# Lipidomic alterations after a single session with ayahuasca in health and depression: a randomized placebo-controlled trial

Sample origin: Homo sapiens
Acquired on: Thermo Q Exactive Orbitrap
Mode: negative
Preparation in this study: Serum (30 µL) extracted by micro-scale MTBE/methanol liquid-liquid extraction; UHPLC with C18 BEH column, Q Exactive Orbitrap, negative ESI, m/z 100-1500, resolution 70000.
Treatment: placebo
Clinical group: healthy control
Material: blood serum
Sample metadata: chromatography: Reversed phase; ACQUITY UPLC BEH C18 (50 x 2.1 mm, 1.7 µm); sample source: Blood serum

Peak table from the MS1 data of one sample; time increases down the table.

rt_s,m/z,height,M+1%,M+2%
116,358.8913,1.9e5,-,-
116,359.9459,1.7e5,-,-
116,600.8743,1.3e5,-,-
116,415.2338,1.3e5,-,-
116,322.9483,1.1e5,-,-
116,407.1873,9.4e4,-,-
116,124.0014,9.1e4,-,-
116,366.9934,7.9e4,-,-
117,496.8901,2.3e5,-,-
117,314.9819,1.5e5,-,-
117,344.9303,1.4e5,-,-
117,176.9837,1.2e5,-,-
117,176.9293,1.0e5,-,-
118,336.9096,4.5e5,22,-
118,556.8569,1.6e5,-,-
119,414.8869,4.2e5,34,-
119,144.0277,2.2e5,-,-
119,230.0280,1.8e5,-,-
119,396.8761,1.4e5,-,-
119,174.0019,9.6e4,-,-
119,616.8229,8.8e4,-,-
119,474.9078,8.6e4,-,-
119,121.9441,4.6e5,-,-
119,197.9631,3.1e5,-,-
120,229.0446,8.5e4,-,-
122,146.9718,1.5e5,-,-
122,317.1603,1.0e5,-,-
122,161.0455,8.1e4,-,-
122,247.1701,1.3e5,-,-
122,172.9500,8.9e4,-,-
124,359.2203,8.9e4,-,-
125,172.9499,9.6e4,-,-
125,300.9119,9.0e4,-,-
125,186.1135,8.4e4,-,-
126,801.4759,4.8e5,46,11
126,141.0123,2.8e5,-,-
126,146.9597,1.5e5,-,-
126,116.9285,9.5e4,-,-
126,125.9000,9.2e4,-,-
126,275.9712,9.2e4,-,-
127,146.9608,1.5e5,-,-
127,172.9497,8.6e4,-,-
129,314.8733,1.0e5,-,-
129,116.0798,8.0e4,-,-
130,146.9720,1.5e5,-,-
130,323.1894,1.5e5,-,-
131,309.2047,2.4e5,-,-
133,136.9360,7.7e4,-,-
133,172.9655,9.8e4,-,-
134,409.2357,1.2e5,-,-
137,412.9048,1.3e5,-,-
137,141.0629,1.3e5,-,-
137,162.9398,1.1e5,-,-
137,172.9499,9.4e4,-,-
137,402.9997,8.8e4,-,-
138,320.9969,2.3e5,-,-
138,330.9015,2.0e5,-,-
138,238.9940,1.4e5,-,-
138,142.9750,1.2e5,-,-
138,352.9379,1.1e5,-,-
138,270.9350,1.5e5,-,-
138,144.0277,1.2e5,-,-
138,408.8793,9.8e4,-,-
139,430.8608,1.2e5,-,-
140,279.9179,2.1e5,-,-
142,452.2939,7.7e4,-,-
143,125.9001,1.0e5,-,-
143,313.1652,7.9e4,-,-
145,335.2203,1.0e5,-,-
147,352.9487,1.5e5,-,-
147,349.2050,1.2e5,-,-
148,172.9501,8.9e4,-,-
150,140.9726,1.4e5,-,-
152,274.9717,4.4e5,-,-
153,141.0112,3.1e5,-,-
154,146.9597,1.5e5,-,-
154,279.9177,1.0e5,-,-
155,294.9426,9.6e4,-,-
155,275.9711,7.6e4,-,-
155,572.8054,1.5e5,-,-
156,172.9656,9.0e4,-,-
157,141.0113,3.0e5,-,-
158,385.2358,1.7e5,-,-
158,436.8582,9.3e4,-,-
158,293.9454,1.3e5,-,-
158,543.2837,1.1e5,-,-
158,340.2031,8.6e4,-,-
158,399.2206,8.3e4,-,-
158,493.3384,8.1e4,-,-
162,140.9724,1.4e5,-,-
163,315.9272,4.6e5,-,-
163,448.8460,1.1e5,-,-
163,396.1460,8.1e4,-,-
164,234.9287,1.2e5,-,-
164,146.9706,1.0e5,-,-
164,125.9000,9.2e4,-,-
166,171.0663,7.6e4,-,-
167,279.9178,9.7e4,-,-
167,431.3011,9.0e4,-,-
167,512.8383,1.2e5,-,-
167,334.9927,9.3e4,-,-
167,345.1553,8.1e4,-,-
168,293.8910,3.9e5,-,-
169,311.9015,4.3e5,-,-
169,393.9040,2.2e5,-,-
169,494.8278,1.1e5,-,-
170,412.8242,7.8e4,-,-
171,146.9716,1.4e5,-,-
171,173.0454,8.0e4,-,-
172,294.8882,2.8e5,-,-
172,141.0627,1.2e5,-,-
172,125.8998,8.6e4,-,-
172,550.7686,7.5e4,-,-
173,172.9656,8.8e4,-,-
173,434.8612,4.3e5,-,-
173,141.0113,2.8e5,-,-
173,430.8354,2.3e5,-,-
173,410.1617,9.1e4,-,-
173,291.0075,7.5e4,-,-
174,534.8202,9.7e4,-,-
175,453.1982,1.6e5,-,-
175,443.2393,1.0e5,-,-
175,312.8988,3.1e5,-,-
175,435.8607,1.3e5,-,-
175,129.0193,1.2e5,-,-
175,376.8911,1.1e5,-,-
175,452.8725,1.0e5,-,-
176,392.9064,3.6e5,-,-
176,573.8044,7.5e4,-,-
177,141.0611,1.4e5,-,-
177,431.8350,8.6e4,-,-
177,282.9481,7.7e4,-,-
177,139.0071,7.5e4,-,-
178,125.9000,1.0e5,-,-
178,146.9597,1.3e5,-,-
178,172.9500,8.9e4,-,-
179,372.8650,1.7e5,-,-
179,508.8125,1.4e5,-,-
179,350.8500,8.1e4,-,-
180,375.8939,2.2e5,-,-
180,332.8838,1.4e5,-,-
180,654.8080,1.1e5,-,-
180,163.0400,9.8e4,-,-
180,142.0121,8.9e4,-,-
180,470.8280,8.9e4,-,-
180,235.9207,8.2e4,-,-
181,356.9768,1.1e5,-,-
183,279.9180,1.2e5,-,-
184,524.2779,1.3e5,-,-
184,227.1290,1.0e5,-,-
185,347.8781,1.2e5,-,-
186,274.8794,9.6e4,-,-
187,136.9359,8.3e4,-,-
187,329.2486,2.4e5,-,-
187,125.8999,1.0e5,-,-
188,348.2754,1.0e5,-,-
189,347.1713,2.9e5,-,-
190,337.1427,3.0e5,23,38
190,146.9720,1.5e5,-,-
191,470.8849,1.1e5,-,-
192,1029.6104,1.3e5,49,-
192,444.8635,9.0e4,-,-
193,217.1081,7.7e4,-,-
194,172.9501,8.0e4,-,-
195,141.0113,2.9e5,-,-
195,500.2782,1.9e5,-,-
195,241.1807,8.9e4,-,-
195,452.8738,7.8e4,-,-
195,146.9598,1.4e5,-,-
196,382.0125,1.7e5,-,-
196,279.9181,1.4e5,-,-
196,118.0411,1.1e5,-,-
197,412.8739,1.5e5,-,-
197,519.2796,1.3e5,-,-
197,412.9500,1.1e5,-,-
197,452.2941,9.9e4,-,-
197,410.1628,8.1e4,-,-
198,286.9508,9.3e4,-,-
199,206.9804,8.3e4,-,-
199,574.9660,8.0e4,-,-
200,267.2330,2.5e5,-,-
200,276.9313,1.0e5,-,-
200,472.9168,8.4e4,-,-
200,329.1605,8.2e4,-,-
200,243.1600,7.8e4,-,-
201,216.9888,1.8e5,-,-
201,492.9616,8.3e4,-,-
201,387.2024,7.6e4,-,-
201,217.0870,2.0e5,-,-
201,424.8560,1.3e5,-,-
201,188.9718,8.2e4,-,-
202,330.8926,2.6e5,-,-
202,216.9858,1.2e5,-,-
202,189.9795,7.7e4,-,-
202,550.8396,7.5e4,-,-
203,375.9955,3.2e5,-,-
203,568.9480,9.8e4,-,-
204,614.9841,1.6e5,-,-
204,289.9085,1.6e5,-,-
204,490.8731,1.1e5,-,-
204,217.0139,4.6e5,-,-
204,219.9991,1.1e5,-,-
204,217.0208,9.6e4,-,-
204,396.1457,9.2e4,-,-
204,353.9291,8.5e4,-,-
204,523.0207,7.9e4,-,-
205,216.9170,2.1e5,-,-
205,259.1188,7.6e4,-,-
206,218.9991,4.8e5,-,-
206,217.0117,4.0e5,-,-
206,174.9924,3.3e5,-,-
206,141.0115,2.8e5,-,-
206,344.9989,2.4e5,-,-
206,538.9982,2.1e5,-,-
206,217.0171,2.0e5,-,-
206,302.9989,1.9e5,-,-
206,330.9469,1.6e5,-,-
206,189.0073,1.6e5,-,-
206,178.9782,1.4e5,-,-
206,315.9158,1.1e5,-,-
206,279.0391,8.2e4,-,-
206,255.9486,4.6e5,-,-
206,441.0176,4.0e5,-,-
206,343.0368,3.8e5,38,28
206,318.9949,3.6e5,35,-
206,270.8985,1.5e5,-,-
206,125.9001,1.3e5,-,-
206,188.0051,9.8e4,-,-
206,401.9993,9.2e4,-,-
206,501.0264,8.4e4,-,-
206,427.0018,7.9e4,-,-
207,379.0036,3.4e5,41,-
207,378.9849,1.7e5,-,-
207,433.9549,1.6e5,-,-
207,178.9506,8.9e4,-,-
208,394.9813,4.7e5,-,-
208,256.9458,4.2e5,-,-
208,360.9766,3.2e5,-,-
208,314.9158,2.9e5,-,-
208,442.9795,1.5e5,-,-
208,428.9149,1.1e5,-,-
208,412.9372,9.3e4,-,-
208,309.0317,8.5e4,-,-
209,216.9920,5.2e5,-,-
209,287.9114,3.6e5,-,-
209,216.9942,3.6e5,-,-
209,334.8965,3.1e5,-,-
209,203.9827,2.3e5,-,-
209,476.2780,1.5e5,-,-
209,364.9280,1.4e5,-,-
209,221.9993,1.3e5,-,-
209,188.0104,1.1e5,-,-
209,274.9622,9.4e4,-,-
209,543.2837,9.0e4,-,-
209,175.0975,8.8e4,-,-
209,299.0426,8.4e4,-,-
209,200.9501,7.9e4,-,-
209,476.9844,3.0e5,-,-
209,390.9137,2.4e5,-,-
209,365.0313,2.4e5,-,-
209,219.9775,2.3e5,-,-
209,269.0131,2.1e5,-,-
209,532.9812,2.0e5,-,-
209,203.9907,1.9e5,-,-
209,301.0105,1.3e5,-,-
209,159.0149,1.2e5,-,-
209,599.0064,1.1e5,-,-
209,211.9312,1.0e5,-,-
209,316.9124,9.0e4,-,-
209,139.0070,8.8e4,-,-
209,343.1760,7.7e4,-,-
209,259.1553,7.6e4,-,-
210,400.9981,2.7e5,-,-
210,176.9809,2.3e5,-,-
210,517.0037,1.8e5,-,-
210,216.9199,1.8e5,-,-
210,222.9764,1.3e5,-,-
210,395.9824,1.2e5,-,-
210,457.9983,1.2e5,-,-
211,412.8951,1.9e5,-,-
211,224.9927,1.8e5,-,-
211,217.0903,1.8e5,-,-
211,396.9819,1.4e5,-,-
211,230.9345,1.1e5,-,-
211,392.8926,1.1e5,-,-
211,194.9816,8.6e4,-,-
211,257.1029,8.5e4,-,-
212,346.8785,5.1e5,-,-
212,157.0355,1.6e5,-,-
212,451.8750,1.5e5,-,-
212,366.8858,3.4e5,-,-
212,278.0006,3.0e5,-,-
212,336.9516,1.9e5,-,-
212,434.9319,1.2e5,-,-
212,225.1134,9.4e4,-,-
212,478.9838,9.0e4,-,-
213,264.9461,2.3e5,-,-
213,194.9556,2.2e5,-,-
213,237.9503,1.2e5,-,-
213,339.2903,1.1e5,-,-
213,442.0197,1.0e5,-,-
213,136.9359,8.2e4,-,-
213,271.9256,8.0e4,-,-
213,183.0046,7.7e4,-,-
214,373.8974,3.6e5,-,-
214,209.9341,2.4e5,-,-
214,314.9803,2.0e5,-,-
214,140.9732,1.4e5,-,-
214,366.0327,7.5e4,-,-
214,336.8936,1.6e5,-,-
214,236.9531,1.5e5,-,-
214,246.9942,1.1e5,-,-
214,550.8395,9.4e4,-,-
214,235.9208,8.1e4,-,-
215,305.2485,3.9e5,-,-
216,194.9280,1.0e5,-,-
217,188.8975,3.0e5,-,-
217,146.9717,1.5e5,-,-
217,401.2180,7.6e4,-,-
218,469.8852,3.4e5,-,-
218,408.8696,1.8e5,-,-
218,238.9958,9.0e4,-,-
219,190.8945,1.9e5,-,-
220,442.8664,2.0e5,-,-
220,139.0070,8.6e4,-,-
220,187.1339,8.1e4,-,-
220,172.9501,7.7e4,-,-
220,141.0114,2.6e5,-,-
220,348.8754,2.4e5,-,-
221,125.9002,1.7e5,-,-
221,471.8824,7.7e4,-,-
222,290.9059,1.0e5,-,-
223,157.9941,8.5e4,-,-
223,257.1030,8.3e4,-,-
224,467.3128,2.1e5,-,-
224,125.9000,9.9e4,-,-
224,113.0608,9.0e4,-,-
224,165.0408,8.4e4,-,-
225,256.9193,1.7e5,-,-
225,547.8625,1.1e5,-,-
225,141.0627,1.1e5,-,-
225,218.9632,1.1e5,-,-
225,371.1706,7.8e4,-,-
225,300.0803,7.7e4,-,-
225,146.9719,1.4e5,-,-
225,127.0764,8.5e4,-,-
226,543.2976,2.3e5,38,-
226,224.0230,8.5e4,-,-
226,452.8735,8.0e4,-,-
227,435.8608,1.1e5,-,-
227,468.8367,8.1e4,-,-
228,173.1042,1.3e5,-,-
228,352.8568,9.3e4,-,-
228,279.9180,8.2e4,-,-
229,125.8998,1.1e5,-,-
229,654.8081,8.1e4,-,-
230,216.9857,7.7e4,-,-
231,367.8856,8.6e4,-,-
232,146.9597,1.4e5,-,-
232,414.8723,1.0e5,-,-
232,116.0798,9.2e4,-,-
233,141.0615,1.4e5,-,-
233,419.2390,1.4e5,-,-
233,375.1659,9.0e4,-,-
233,286.9508,8.7e4,-,-
234,397.2444,1.2e5,-,-
234,393.2679,1.2e5,-,-
234,495.2249,1.0e5,-,-
234,429.1980,1.0e5,-,-
234,410.1618,8.2e4,-,-
235,413.2219,3.9e5,23,-
235,268.9013,2.8e5,-,-
235,125.9001,1.6e5,-,-
235,323.2202,8.0e4,-,-
236,123.9020,3.4e5,-,-
236,295.9201,2.5e5,-,-
236,299.1497,8.8e4,-,-
236,376.9436,8.8e4,-,-
236,444.2622,8.1e4,-,-
236,147.0132,7.7e4,-,-
236,334.9927,7.6e4,-,-
236,385.9703,1.7e5,-,-
236,161.0455,7.5e4,-,-
237,275.0262,1.0e5,-,-
237,157.0505,7.9e4,-,-
238,365.8885,1.8e5,-,-
241,146.9597,1.5e5,-,-
241,140.9719,1.3e5,-,-
241,254.9064,9.3e4,-,-
241,221.8003,7.5e4,-,-
242,139.0070,1.1e5,-,-
242,316.9248,1.0e5,-,-
242,335.8959,8.4e4,-,-
242,149.0606,8.1e4,-,-
242,468.8362,8.1e4,-,-
242,165.0192,7.6e4,-,-
242,173.0454,7.6e4,-,-
243,146.9711,1.5e5,-,-
244,258.9162,8.2e4,-,-
244,367.8855,7.7e4,-,-
